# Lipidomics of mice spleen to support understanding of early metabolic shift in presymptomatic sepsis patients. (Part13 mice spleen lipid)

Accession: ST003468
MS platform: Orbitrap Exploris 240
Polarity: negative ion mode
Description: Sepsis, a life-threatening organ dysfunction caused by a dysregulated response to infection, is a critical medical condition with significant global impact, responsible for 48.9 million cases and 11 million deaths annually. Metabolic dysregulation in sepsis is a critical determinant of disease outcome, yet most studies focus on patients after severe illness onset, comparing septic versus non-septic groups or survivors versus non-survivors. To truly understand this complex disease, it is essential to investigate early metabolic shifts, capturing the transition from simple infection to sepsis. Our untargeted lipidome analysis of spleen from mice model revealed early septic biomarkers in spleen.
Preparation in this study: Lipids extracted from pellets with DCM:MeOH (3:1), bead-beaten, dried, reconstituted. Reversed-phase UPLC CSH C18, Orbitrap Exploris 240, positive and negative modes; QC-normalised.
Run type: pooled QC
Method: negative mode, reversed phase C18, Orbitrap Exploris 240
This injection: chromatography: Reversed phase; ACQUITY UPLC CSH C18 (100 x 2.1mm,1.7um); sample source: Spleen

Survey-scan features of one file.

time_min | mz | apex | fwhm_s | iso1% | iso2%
6.79 | 853.136 | 3.7e5 | 6 | - | -
6.79 | 880.153 | 3.4e5 | 5 | 81 | 76
6.79 | 854.136 | 3.3e5 | 6 | - | -
6.79 | 299.002 | 3.3e5 | 23 | - | -
6.80 | 947.178 | 1.9e6 | 24 | 82 | 70
6.80 | 970.100 | 3.9e5 | 23 | - | -
6.81 | 967.104 | 8.1e5 | 24 | - | -
6.81 | 909.550 | 6.3e5 | 7 | 70 | 20
6.81 | 738.507 | 6.2e5 | 7 | 41 | -
6.81 | 980.519 | 3.0e5 | 7 | 58 | 31
6.82 | 950.177 | 7.7e5 | 25 | - | -
6.82 | 918.547 | 5.7e5 | 7 | 49 | 23
6.84 | 969.101 | 5.9e5 | 24 | - | -
6.84 | 983.051 | 4.5e5 | 9 | 89 | 107
6.84 | 1037.097 | 2.7e5 | 18 | - | -
6.85 | 931.131 | 1.9e6 | 13 | 66 | -
6.85 | 956.151 | 1.8e6 | 11 | 85 | 81
6.85 | 929.132 | 1.7e6 | 12 | 87 | -
6.85 | 898.152 | 1.5e6 | 21 | 40 | -
6.85 | 1038.079 | 1.4e6 | 10 | 89 | 73
6.85 | 966.104 | 9.7e5 | 24 | - | -
6.85 | 876.146 | 5.1e5 | 21 | - | -
6.87 | 1013.123 | 7.1e5 | 9 | - | -
6.87 | 802.129 | 4.7e5 | 20 | - | -
6.88 | 770.513 | 7.6e5 | 7 | 59 | 21
6.89 | 1028.050 | 2.2e6 | 9 | 82 | 101
6.89 | 1042.079 | 3.0e5 | 10 | 45 | -
6.90 | 1012.124 | 1.3e6 | 9 | - | -
6.90 | 1020.019 | 1.1e6 | 7 | 70 | 63
6.90 | 1014.123 | 3.0e5 | 9 | - | -
6.91 | 1018.022 | 8.6e5 | 8 | 82 | -
6.91 | 956.071 | 5.5e5 | 21 | - | -
6.91 | 1056.047 | 2.8e5 | 7 | 90 | 56
6.92 | 958.072 | 7.2e5 | 22 | 70 | 54
6.92 | 1145.089 | 3.2e5 | 7 | 103 | 100
6.93 | 1055.046 | 2.6e5 | 7 | - | -
6.96 | 810.528 | 2.9e5 | 7 | 50 | 18
6.98 | 1104.066 | 6.3e5 | 10 | 59 | 52
6.98 | 1102.067 | 5.7e5 | 11 | 77 | -
6.98 | 1026.067 | 4.5e5 | 14 | 97 | -
6.98 | 1112.096 | 3.7e5 | 9 | 84 | 75
6.98 | 1036.098 | 3.7e5 | 18 | - | -
7.00 | 341.049 | 2.6e5 | 23 | - | -
7.01 | 782.638 | 1.2e6 | 9 | 51 | 13
7.01 | 1083.149 | 6.7e5 | 11 | 90 | 74
7.01 | 1081.166 | 4.9e5 | 11 | 90 | -
7.02 | 877.124 | 1.5e6 | 15 | 78 | 71
7.02 | 967.173 | 1.1e6 | 15 | 93 | 89
7.02 | 876.575 | 1.0e6 | 11 | 56 | 19
7.02 | 219.845 | 4.6e5 | 19 | - | -
7.02 | 1030.169 | 3.4e5 | 9 | 99 | 88
7.02 | 923.130 | 2.7e5 | 7 | 83 | 82
7.03 | 1005.151 | 2.8e5 | 11 | 69 | -
7.04 | 856.510 | 4.9e5 | 9 | 53 | 18
7.04 | 493.242 | 3.7e5 | 30 | - | -
7.04 | 221.842 | 3.2e5 | 17 | - | -
7.05 | 918.481 | 4.1e5 | 9 | 48 | 14
7.05 | 957.074 | 3.9e5 | 18 | - | -
7.11 | 836.581 | 4.6e5 | 9 | 48 | 16
7.11 | 902.591 | 4.3e5 | 8 | 55 | -
7.14 | 896.089 | 2.6e6 | 8 | 73 | 109
7.14 | 920.161 | 2.7e5 | 10 | 87 | 87
7.15 | 888.059 | 8.7e5 | 7 | 64 | 66
7.15 | 886.059 | 7.3e5 | 7 | 60 | -
7.16 | 892.191 | 5.2e5 | 10 | - | -
7.16 | 844.531 | 5.2e5 | 8 | 48 | 14
7.16 | 901.246 | 4.0e5 | 8 | 66 | -
7.16 | 931.202 | 3.5e5 | 8 | 65 | 44
7.16 | 871.107 | 3.3e5 | 9 | - | -
7.16 | 814.235 | 3.2e5 | 7 | - | -
7.16 | 743.193 | 3.0e5 | 7 | 70 | 49
7.16 | 906.502 | 2.7e5 | 8 | 50 | -
7.17 | 916.147 | 2.0e6 | 10 | 78 | 57
7.17 | 815.232 | 1.1e6 | 7 | 76 | 59
7.17 | 859.198 | 1.0e6 | 8 | 63 | 65
7.17 | 956.103 | 4.6e5 | 8 | - | -
7.17 | 958.096 | 3.4e5 | 8 | 70 | -
7.18 | 863.162 | 2.6e6 | 7 | 74 | 61
7.18 | 937.177 | 4.8e5 | 9 | - | -
7.18 | 930.199 | 3.7e5 | 9 | - | -
7.18 | 948.072 | 3.0e5 | 10 | 57 | 54
7.19 | 729.108 | 9.3e5 | 10 | 46 | 21
7.19 | 854.141 | 5.2e5 | 7 | 80 | 62
7.19 | 745.117 | 2.8e5 | 7 | - | -
7.20 | 853.135 | 3.7e5 | 8 | - | -
7.22 | 931.145 | 5.7e5 | 10 | 71 | 96
7.22 | 938.177 | 3.7e5 | 9 | - | -
7.23 | 727.107 | 1.7e6 | 10 | 65 | -
7.24 | 803.104 | 1.2e6 | 10 | - | -
7.24 | 804.105 | 9.6e5 | 10 | 73 | 41
7.24 | 1083.495 | 3.6e5 | 7 | 51 | -
7.25 | 1015.507 | 6.2e5 | 8 | 66 | 22
7.26 | 1043.174 | 4.3e5 | 28 | - | -
7.26 | 1021.523 | 2.6e5 | 7 | 61 | -
7.27 | 953.536 | 1.2e6 | 8 | 53 | 16
7.27 | 801.126 | 6.0e5 | 8 | 79 | -
7.28 | 1045.167 | 4.2e5 | 9 | - | -
7.29 | 445.085 | 5.8e5 | 10 | 39 | 23
7.29 | 224.027 | 4.1e5 | 17 | - | -
7.29 | 299.043 | 3.0e5 | 7 | - | -
7.29 | 867.189 | 3.0e5 | 7 | 75 | -
7.29 | 299.027 | 2.8e5 | 12 | - | -
7.30 | 297.047 | 2.3e6 | 8 | - | -
7.30 | 371.066 | 1.7e6 | 7 | 30 | 20
7.30 | 1027.230 | 1.3e6 | 6 | 89 | 81
7.30 | 976.132 | 6.1e5 | 14 | 76 | -
7.30 | 1095.218 | 3.9e5 | 9 | 98 | 86
7.30 | 373.045 | 3.3e5 | 10 | 31 | -
7.30 | 945.202 | 3.0e5 | 9 | 82 | -
7.30 | 1000.129 | 2.7e5 | 17 | - | -
7.31 | 298.047 | 5.1e5 | 7 | - | -
7.31 | 387.097 | 4.1e5 | 9 | 30 | 18
7.31 | 830.495 | 3.4e5 | 9 | 57 | -
7.31 | 225.025 | 3.2e5 | 16 | - | -
7.32 | 975.491 | 2.8e5 | 10 | 76 | 30
7.32 | 878.523 | 2.7e5 | 9 | 51 | -
7.33 | 894.547 | 1.8e6 | 9 | 50 | 16
7.33 | 956.517 | 9.5e5 | 9 | 51 | 18
7.33 | 816.531 | 6.7e5 | 9 | 44 | 36
7.33 | 978.132 | 4.9e5 | 13 | 64 | 52
7.33 | 871.183 | 3.7e5 | 12 | - | -
7.33 | 962.534 | 3.7e5 | 9 | - | -
7.33 | 760.513 | 3.5e5 | 16 | 48 | -
7.33 | 988.169 | 3.0e5 | 6 | 65 | 72
7.35 | 889.251 | 7.3e5 | 6 | 85 | 73
7.35 | 493.242 | 4.6e5 | 14 | - | -
7.35 | 1024.504 | 3.9e5 | 11 | 62 | 23
7.35 | 951.140 | 2.9e5 | 7 | 90 | -
7.37 | 911.571 | 3.6e5 | 7 | 51 | 16
7.38 | 880.122 | 4.6e5 | 10 | 52 | 23
7.39 | 210.950 | 9.3e5 | 13 | - | -
7.39 | 256.955 | 8.3e5 | 14 | - | -
7.39 | 967.174 | 8.0e5 | 10 | 96 | 87
7.39 | 221.025 | 6.6e5 | 12 | - | -
7.41 | 299.002 | 3.3e5 | 13 | - | -
7.42 | 746.512 | 1.3e6 | 8 | - | -
7.42 | 1044.171 | 3.8e5 | 28 | - | -
7.42 | 219.845 | 3.2e5 | 8 | - | -
7.43 | 607.138 | 2.7e5 | 6 | 55 | -
7.44 | 1046.170 | 2.8e5 | 7 | - | -
7.47 | 720.496 | 4.1e5 | 8 | - | -
7.47 | 912.029 | 2.8e5 | 5 | 60 | 101
7.47 | 972.082 | 2.8e5 | 6 | - | -
7.48 | 968.090 | 7.6e5 | 12 | 82 | 97
7.49 | 937.104 | 9.9e5 | 10 | - | -
7.49 | 901.180 | 8.5e5 | 8 | - | -
7.49 | 921.085 | 4.6e5 | 9 | - | -
7.49 | 956.056 | 3.2e5 | 6 | - | -
7.50 | 859.184 | 1.2e6 | 11 | 84 | 106
7.50 | 958.053 | 5.7e5 | 8 | 84 | -
7.51 | 747.516 | 1.6e6 | 10 | 40 | -
7.51 | 892.173 | 8.2e5 | 9 | - | -
7.51 | 960.050 | 7.6e5 | 7 | 68 | -
7.51 | 954.049 | 6.6e5 | 8 | - | -
7.51 | 880.152 | 3.4e5 | 6 | 75 | -
7.51 | 944.022 | 2.8e5 | 7 | - | -
7.51 | 786.526 | 2.7e5 | 12 | - | -
7.52 | 744.210 | 1.1e6 | 8 | - | -
7.52 | 861.548 | 8.8e5 | 8 | 53 | -
7.52 | 930.113 | 7.1e5 | 9 | - | -
7.52 | 982.088 | 6.9e5 | 8 | 63 | 70
7.52 | 822.152 | 6.2e5 | 8 | - | -
7.52 | 938.104 | 6.2e5 | 9 | - | -
7.52 | 521.084 | 5.9e5 | 7 | 36 | -
7.52 | 920.562 | 5.8e5 | 11 | - | -
7.52 | 567.087 | 5.8e5 | 9 | 45 | -
7.52 | 902.178 | 5.3e5 | 6 | - | -
7.52 | 813.540 | 4.4e5 | 8 | - | -
7.52 | 957.120 | 4.3e5 | 9 | - | -
7.52 | 920.083 | 3.7e5 | 6 | - | -
7.52 | 919.207 | 3.6e5 | 7 | 93 | -
7.53 | 653.087 | 2.0e6 | 8 | 63 | 42
7.53 | 671.100 | 1.6e6 | 9 | 60 | 48
7.53 | 744.051 | 1.5e6 | 8 | 76 | 40
7.53 | 749.580 | 1.2e6 | 8 | 51 | -
7.53 | 811.127 | 6.0e5 | 8 | 79 | 59
7.53 | 580.495 | 4.9e5 | 8 | - | -
7.53 | 889.109 | 4.4e5 | 7 | 66 | -
7.53 | 856.133 | 3.4e5 | 9 | - | -
7.53 | 856.511 | 2.8e5 | 5 | - | -
7.54 | 203.074 | 6.6e5 | 10 | - | -
7.54 | 854.134 | 5.6e5 | 9 | - | -
7.54 | 955.053 | 4.8e5 | 9 | - | -
7.54 | 888.107 | 4.7e5 | 10 | - | -
7.54 | 946.157 | 4.4e5 | 8 | - | -
7.54 | 744.027 | 4.3e5 | 7 | - | -
7.54 | 887.109 | 4.2e5 | 10 | - | -
7.55 | 951.180 | 2.2e6 | 11 | 35 | 13
7.55 | 832.511 | 5.5e5 | 8 | 46 | -
7.55 | 201.071 | 4.8e5 | 5 | - | -
7.55 | 804.105 | 4.8e5 | 8 | - | -
7.55 | 918.206 | 4.2e5 | 10 | - | -
7.55 | 1067.113 | 2.6e5 | 12 | - | -
7.56 | 894.158 | 2.3e6 | 9 | - | -
7.56 | 743.208 | 1.4e6 | 9 | - | -
7.56 | 203.087 | 1.4e6 | 11 | - | -
7.56 | 953.051 | 6.8e5 | 6 | - | -
7.56 | 952.052 | 6.1e5 | 8 | - | -
7.56 | 858.187 | 4.2e5 | 10 | - | -
7.56 | 894.483 | 4.1e5 | 9 | - | -
